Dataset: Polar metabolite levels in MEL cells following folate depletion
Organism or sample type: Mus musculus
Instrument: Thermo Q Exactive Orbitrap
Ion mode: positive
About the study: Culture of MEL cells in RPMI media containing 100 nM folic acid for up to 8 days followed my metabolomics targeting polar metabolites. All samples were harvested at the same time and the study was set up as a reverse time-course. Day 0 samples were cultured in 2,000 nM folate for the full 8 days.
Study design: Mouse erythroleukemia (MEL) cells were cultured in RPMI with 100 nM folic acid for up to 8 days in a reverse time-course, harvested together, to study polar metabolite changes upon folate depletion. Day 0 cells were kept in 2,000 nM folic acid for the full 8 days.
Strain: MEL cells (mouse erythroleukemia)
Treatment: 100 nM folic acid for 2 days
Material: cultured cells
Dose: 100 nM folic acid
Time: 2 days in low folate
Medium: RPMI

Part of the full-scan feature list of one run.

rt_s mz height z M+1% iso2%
8 74.096 8.5e6 - - -
11 74.096 8.8e6 - - -
19 74.096 6.6e6 - - -
23 74.096 6.3e6 - - -
32 124.087 1.0e6 - - -
34 74.096 5.1e6 - - -
54 74.096 3.8e6 - - -
59 124.087 1.3e6 - - -
62 74.096 3.8e6 - - -
87 118.086 3.0e6 - - -
95 838.557 4.4e6 1 49 26
95 385.273 3.9e6 1 28 -
95 339.289 3.1e6 1 22 2
95 884.542 3.1e6 1 74 -
95 812.545 1.6e6 - - -
95 577.518 1.3e6 1 37 -
95 834.529 1.2e6 1 63 -
95 866.589 1.1e6 - - -
95 912.573 9.5e5 - - -
96 84.284 3.0e6 - - -
96 902.392 2.8e6 1 58 -
96 810.528 2.2e6 1 65 -
96 836.542 2.2e6 1 52 -
96 930.424 2.2e6 - - -
96 885.366 1.8e6 1 61 -
96 904.588 1.7e6 1 46 29
96 902.574 1.6e6 1 53 -
96 760.510 1.4e6 1 41 -
96 784.511 1.4e6 1 46 -
96 808.511 1.1e6 1 63 -
96 786.524 1.0e6 - - -
97 832.583 1.6e7 1 54 -
97 436.341 1.5e7 1 26 6
97 834.598 1.1e7 - - -
97 766.536 6.6e6 1 46 -
97 81.394 4.4e6 - - -
97 87.399 3.6e6 - - -
97 795.606 3.5e6 - - -
97 836.611 3.5e6 - - -
97 764.520 3.4e6 1 53 -
97 830.568 3.3e6 1 59 -
97 778.536 3.1e6 1 43 -
97 768.550 2.6e6 - - -
97 820.619 2.5e6 1 49 -
97 856.582 2.5e6 1 39 -
97 790.536 2.3e6 - - -
97 854.567 1.8e6 1 52 -
97 536.165 1.5e6 1 44 32
97 750.539 1.3e6 - - -
97 82.955 1.2e6 - - -
97 739.509 1.2e6 - - -
97 858.597 1.2e6 1 45 -
97 81.392 1.1e6 - - -
97 860.613 1.0e6 1 51 -
97 752.556 1.0e6 1 41 -
99 808.583 2.6e7 1 55 -
99 806.567 1.9e7 1 46 -
99 810.598 1.2e7 1 49 -
99 792.588 4.7e6 1 51 -
99 804.552 4.2e6 1 50 -
99 149.023 2.7e6 - - -
99 81.505 2.6e6 - - -
99 770.567 2.4e6 1 50 -
99 818.604 1.8e6 1 51 -
99 792.551 1.7e6 1 47 -
99 752.519 1.2e6 1 46 -
99 880.585 9.9e5 - - -
99 89.842 9.7e5 - - -
99 391.283 2.2e7 1 25 -
100 760.582 1.3e8 1 44 11
100 732.552 1.3e8 1 44 13
100 758.567 1.2e8 1 48 -
100 786.598 9.6e7 1 51 16
100 784.583 3.8e7 1 51 -
100 730.537 2.9e7 1 48 -
100 744.589 2.5e7 1 44 -
100 782.567 2.0e7 1 47 -
100 746.568 1.4e7 1 44 12
100 756.552 1.4e7 1 52 -
100 772.619 1.3e7 1 50 29
100 770.603 1.2e7 1 48 -
100 772.583 1.1e7 1 45 29
100 780.552 9.9e6 1 54 -
100 768.588 7.9e6 1 56 -
100 794.602 7.2e6 - - -
100 744.553 7.0e6 1 47 -
100 835.602 6.1e6 - - -
100 84.509 6.0e6 - - -
100 84.285 5.3e6 - - -
100 812.613 5.1e6 1 37 -
100 740.521 4.8e6 1 43 -
100 754.536 4.3e6 1 46 -
100 742.573 4.0e6 1 39 -
100 796.618 3.6e6 1 43 -
100 766.572 3.4e6 1 53 -
100 738.505 2.4e6 - - -
100 84.396 2.3e6 - - -
100 800.614 2.2e6 1 36 -
100 702.505 2.1e6 1 56 -
100 87.511 2.0e6 - - -
100 728.521 2.0e6 1 44 -
100 742.535 1.9e6 1 58 -
100 716.521 1.7e6 1 56 -
100 87.175 1.6e6 - - -
100 837.616 1.4e6 1 66 28
100 802.592 1.2e6 1 33 -
100 769.554 1.2e6 - - -
100 794.566 1.2e6 1 49 -
100 81.170 1.2e6 - - -
100 82.731 1.0e6 - - -
100 791.539 1.0e6 - - -
102 746.604 3.9e7 1 45 12
102 718.573 2.9e7 1 44 12
102 704.521 2.8e7 1 40 -
102 706.536 1.7e7 1 43 10
102 678.505 1.1e7 1 38 11
102 718.537 5.8e6 1 52 27
102 692.557 4.7e6 1 36 -
102 703.573 4.1e6 1 45 -
102 776.579 4.0e6 1 49 -
102 814.630 3.4e6 1 54 18
102 716.557 3.0e6 1 55 -
102 84.620 2.6e6 - - -
102 690.541 2.3e6 1 36 -
102 676.489 1.9e6 1 55 -
102 748.546 1.7e6 1 30 -
102 724.526 1.6e6 1 45 -
102 692.521 1.5e6 1 69 -
102 690.505 1.4e6 1 50 -
102 84.283 1.4e6 - - -
102 84.507 1.3e6 - - -
102 79.841 1.2e6 - - -
102 78.279 1.2e6 - - -
102 774.560 1.1e6 1 46 -
103 399.250 1.0e7 1 20 2
103 444.308 3.2e6 1 23 -
103 701.557 1.6e6 - - -
103 650.438 1.1e6 - - -
103 87.398 1.1e6 - - -
106 393.285 2.9e7 1 21 3
106 421.316 1.4e7 - - -
106 376.258 5.7e6 1 26 -
106 436.399 4.1e6 1 27 6
106 408.368 3.6e6 1 27 6
106 449.348 2.3e6 - - -
106 391.341 1.9e6 - - -
106 434.383 1.3e6 - - -
107 304.175 1.7e6 1 16 -
108 422.320 3.2e6 - - -
109 380.336 1.0e6 1 28 -
110 299.161 1.8e6 1 16 -
110 813.682 1.4e6 - - -
110 581.308 1.2e6 - - -
112 599.318 1.0e6 1 32 -
112 228.149 9.6e5 - - -
113 522.355 2.0e7 1 27 -
113 524.371 1.0e7 1 27 5
113 497.342 9.7e6 - - -
113 508.375 3.9e6 1 32 -
113 510.392 1.7e6 1 33 4
113 520.339 1.6e6 1 38 -
113 811.665 1.4e6 - - -
113 480.344 1.4e6 - - -
113 544.339 1.3e6 1 34 -
113 480.308 1.3e6 1 26 -
113 568.339 1.2e6 1 35 -
113 510.355 1.2e6 1 28 -
113 583.323 1.2e6 - - -
113 498.282 1.0e6 1 17 -
113 601.334 9.6e5 - - -
113 438.297 9.6e5 1 23 -
115 495.327 1.5e6 - - -
116 498.345 1.6e6 1 15 -
117 496.339 3.4e7 - - -
117 482.360 9.0e6 1 31 -
117 494.324 5.5e6 - - -
117 468.308 3.4e6 - - -
117 272.131 3.1e6 1 12 -
117 217.107 1.8e6 - - -
117 219.122 1.5e6 - - -
117 236.149 1.5e6 - - -
117 113.060 1.4e6 - - -
117 264.180 1.4e6 1 12 -
117 288.289 1.4e6 - - -
117 454.292 1.1e6 1 24 -
119 251.185 1.1e6 - - -
120 230.211 6.0e6 1 13 -
120 275.269 2.5e6 1 13 -
120 220.133 1.0e6 - - -
122 216.195 1.5e6 - - -
122 476.306 1.2e6 1 21 -
122 469.311 1.1e6 - - -
123 432.280 1.6e6 1 25 2
125 244.190 5.9e6 1 14 -
125 226.180 3.4e6 1 13 -
125 289.248 4.8e6 1 14 -
126 300.289 3.6e6 1 18 1
126 388.253 2.0e6 1 22 4
126 146.117 1.5e6 - - -
126 84.509 1.2e6 - - -
